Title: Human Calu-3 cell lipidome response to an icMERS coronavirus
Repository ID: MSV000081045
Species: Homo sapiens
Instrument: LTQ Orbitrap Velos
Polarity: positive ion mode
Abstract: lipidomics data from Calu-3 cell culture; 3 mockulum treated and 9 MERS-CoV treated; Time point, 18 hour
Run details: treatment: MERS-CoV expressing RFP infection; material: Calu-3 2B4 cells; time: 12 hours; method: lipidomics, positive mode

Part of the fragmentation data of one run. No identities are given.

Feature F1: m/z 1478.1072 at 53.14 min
strong (>30%): 759.5750 758.5684 720.5653 721.5730
medium (5-30%): 773.5759 735.6122 734.6139 772.6500 1420.0319 942.6094 941.6227
weak (<5%): 903.5709 904.5958

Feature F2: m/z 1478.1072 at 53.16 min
strong (>30%): 758.6273 720.6293
medium (5-30%): 772.6378 734.6333 941.6964 1419.0870 903.7383

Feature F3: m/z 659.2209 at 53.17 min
strong (>30%): 237.0791 238.0796 239.0755
medium (5-30%): 240.0770 163.0604
weak (<5%): 312.0995 313.0949 311.0974 165.0569 314.0977 164.0603

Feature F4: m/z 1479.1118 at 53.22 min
strong (>30%): 184.0730
medium (5-30%): 185.0769 124.9997 186.0775
weak (<5%): 98.9838

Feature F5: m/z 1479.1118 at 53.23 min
strong (>30%): 759.6449 760.6520 721.6263 722.6747 761.6980 758.5951 720.5815 723.6696
medium (5-30%): 735.7505 773.7791 1422.1737 774.6976 736.6906 775.6554 734.7682 942.7902 943.8363 1135.7378 944.7499
weak (<5%): 1136.6189 772.5533 690.6604 906.7882 790.6428 737.6282 705.7077 1421.3397 882.6554 747.7238 904.6552 806.7616 748.7964 791.6267 805.7863 905.6949 733.6450

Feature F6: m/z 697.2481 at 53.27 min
strong (>30%): 572.4731 364.2762 365.2884 679.6083 573.6222 680.4563 678.7943
medium (5-30%): 599.6070 598.6241 637.5480 333.1948 571.6400 639.6268 556.7035 654.5118 334.2690 273.2070 391.2797 336.3150 147.0714 617.7265 394.4739 660.3723 551.5199 265.1889 561.0714 655.5497 609.0530 555.6133 669.8699
weak (<5%): 368.2597 375.0317 305.2628 313.0948 385.2949 653.4924

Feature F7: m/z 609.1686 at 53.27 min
strong (>30%): 163.0603 237.0791
medium (5-30%): 165.0567 239.0758 281.0507 283.0482 181.0709 149.0447 164.0596 238.0793 311.0974 313.0952 225.0425 299.0625 221.0841 282.0510 207.0320 301.0585 312.0980 227.0390
weak (<5%): 300.0613 147.0656 343.0148 151.0409 341.0169 223.0801 209.0276 183.0677 223.0272 241.0365 208.0312 357.0659 226.0418

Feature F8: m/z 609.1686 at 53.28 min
strong (>30%): 163.0512 237.0275 387.1261 313.0895 311.0845 239.0236 385.1263 238.0159 312.1270
medium (5-30%): 164.9969 386.1356 163.9669 132.9472 431.1295 148.9427 505.2148 281.1180 207.0750
weak (<5%): 283.0217 180.9630 591.4920 590.5225 223.0811 134.0114 355.1428 209.0956 134.9641 357.1599 149.9238

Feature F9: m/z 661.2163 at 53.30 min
strong (>30%): 239.0755 237.0789 238.0795 240.0769
medium (5-30%): 241.0717 163.0603 313.0956 314.0952 242.0735 165.0568
weak (<5%): 312.0987 164.0599 311.0968 315.0925

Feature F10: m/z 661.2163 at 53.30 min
strong (>30%): 612.2104
medium (5-30%): 611.4427 239.0261
weak (<5%): 240.0328 238.0203 610.5560 237.0309

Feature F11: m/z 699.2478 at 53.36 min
strong (>30%): 364.2802 365.2470 681.6688 337.3530 336.2902 362.2438 335.3702 363.3524
medium (5-30%): 388.3438 338.2221 680.7239 641.5822 389.3745 390.4092 558.6630 311.3228 518.5948 360.3581 312.3164
weak (<5%): 625.4993 475.4392 519.9462 184.0513 682.5449 600.8334 375.2163 684.5050 366.2737 398.1617 391.2984 266.2248 555.3680 494.5463 570.6093 441.1054 537.5226

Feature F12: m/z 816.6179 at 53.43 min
strong (>30%): 631.6658 605.6287 757.5968
medium (5-30%): 758.6638 718.6353 183.9822 630.7885 629.6588 798.8580 756.6036 617.7575 675.4991 799.7246
weak (<5%): 633.6539 632.5229

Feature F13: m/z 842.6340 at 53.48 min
strong (>30%): 657.6215 183.9513 784.5922
medium (5-30%): 783.5399 656.6688 655.6658 782.5227
weak (<5%): 824.6191 659.6050 631.6671 560.3313 635.7213

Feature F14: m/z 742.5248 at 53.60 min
strong (>30%): 601.5602
medium (5-30%): 600.6562 183.9642 683.5073 599.5859

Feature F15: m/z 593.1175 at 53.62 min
strong (>30%): 400.9837
medium (5-30%): 149.0447 418.9943 163.0603 221.0843 237.0790 147.0654 416.9791 281.0507 371.0649 326.9652 297.0451
weak (<5%): 95.0851 344.9749 285.0094 299.0609 109.1009 266.9985 181.0710 431.0317 415.0352 239.0944 355.0692 505.0506 167.0550 489.0588

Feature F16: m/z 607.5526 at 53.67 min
strong (>30%): 266.2491 265.2496 267.2525 342.3603 322.3038 268.2482 341.3446
medium (5-30%): 321.2831 532.6099 248.2381 343.4272 247.2257 533.6163 323.2961 249.2162 589.5939 151.1490 137.0266 135.0497 165.1561 149.0587 163.0759 250.2313 551.4772 550.6739
weak (<5%): 150.0212 152.1136 305.2878 531.7789 309.3394 136.0865

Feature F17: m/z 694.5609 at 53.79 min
strong (>30%): 184.0730
medium (5-30%): 185.0766 186.0774
weak (<5%): 124.9996

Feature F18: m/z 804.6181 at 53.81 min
strong (>30%): 605.6006 746.6196
medium (5-30%): 745.5682 649.5845
weak (<5%): 621.5530 744.6247 183.9991

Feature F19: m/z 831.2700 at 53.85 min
strong (>30%): 772.5800 773.5286 184.0300
medium (5-30%): 648.5906 771.7471 649.6387
weak (<5%): 745.6014 633.8112 576.3240 647.5980 814.7455 744.0543 813.8958 503.1840

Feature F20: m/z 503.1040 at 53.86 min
strong (>30%): 281.0505 149.0446 299.0609 147.0654 326.9649 344.9755
medium (5-30%): 221.0840 415.0360 341.0170 359.0279 167.0551 239.0945
weak (<5%): 324.9865 399.0065

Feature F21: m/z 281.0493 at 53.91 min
strong (>30%): 263.2209 264.2493
medium (5-30%): 246.2349 245.1964 221.2630
weak (<5%): 267.0847 235.2886 97.0825 179.2200 123.0751 193.1012 189.1887 165.2002 151.1218 211.1911 196.1570 265.0572 175.1551 164.1421 81.0485

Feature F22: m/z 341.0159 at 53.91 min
strong (>30%): 341.0172
medium (5-30%): 324.9863
weak (<5%): 326.9657 95.0852 285.2798

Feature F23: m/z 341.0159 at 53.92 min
strong (>30%): 324.9966
medium (5-30%): 326.0054 267.2933 285.2933 323.2968 95.0377 123.0666 97.1090 322.3422
weak (<5%): 109.1292 137.1045 81.0580 111.0478 135.1176 247.2844 266.2528

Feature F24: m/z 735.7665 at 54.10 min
strong (>30%): 184.0730 368.3881
medium (5-30%): 185.0765
weak (<5%): 186.0780 146.9812 125.0000

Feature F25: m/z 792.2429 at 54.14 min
strong (>30%): 651.6451 184.0293 606.6744
medium (5-30%): 607.6660 743.0872 185.0188 605.6874 650.7036 505.1959 551.4560
weak (<5%): 504.2272 503.1966 431.2282 429.1937 757.2405 447.2595 550.5162 693.6808 355.1272 281.0557

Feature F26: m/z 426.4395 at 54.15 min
strong (>30%): 408.4958 409.4170 296.3390
medium (5-30%): 170.1530 356.4196 198.2352 268.3150 297.2829 366.3705 259.2182 272.2957
weak (<5%): 227.0852 348.3326

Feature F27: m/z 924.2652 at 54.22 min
strong (>30%): 355.0694 341.0173
medium (5-30%): 281.0508 285.0093 359.0282 266.9987 299.0611 149.0448 223.0638 429.0877 225.0428 221.0843
weak (<5%): 415.0355 371.1021 147.0653 207.0320 297.0835

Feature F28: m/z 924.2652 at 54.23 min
strong (>30%): 429.1147 889.2263 355.0726
medium (5-30%): 371.0981 888.4288 445.1131 341.0250 503.1389 281.0512 519.1907 266.9816 651.1658 577.0674
weak (<5%): 887.2169 873.1599 359.0821 667.1332 297.0984 325.0043 285.0648

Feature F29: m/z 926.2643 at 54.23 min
strong (>30%): 355.0693 357.0675 341.0170 356.0699
medium (5-30%): 359.0289 281.0506 342.0169 285.0093 343.0157 299.0601 266.9994 223.0634 225.0417 283.0513 149.0450 431.0830 360.0250 221.0829 361.0288 268.9975 286.0093 147.0661 287.0067 353.8988 283.0188 447.5351 789.1809 563.7523 659.0682 821.9995 657.8404 373.7556 232.0546 475.4415 737.5938 700.4475

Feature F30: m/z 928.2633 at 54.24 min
strong (>30%): 893.2850 431.1497 892.5782
medium (5-30%): 357.1345 430.1627 432.1660 429.1200 355.1029 433.1562 356.0795 373.1371 447.2170 891.4908 372.1421 371.1090 359.0827 343.1442 358.1187 445.1426 374.1400 283.1291 506.2452 448.1810
weak (<5%): 281.0545 505.1613 446.1414 341.0728 282.0797 655.2495 342.1248 449.2313 269.0163 653.2501 375.1816 507.1632 521.1846
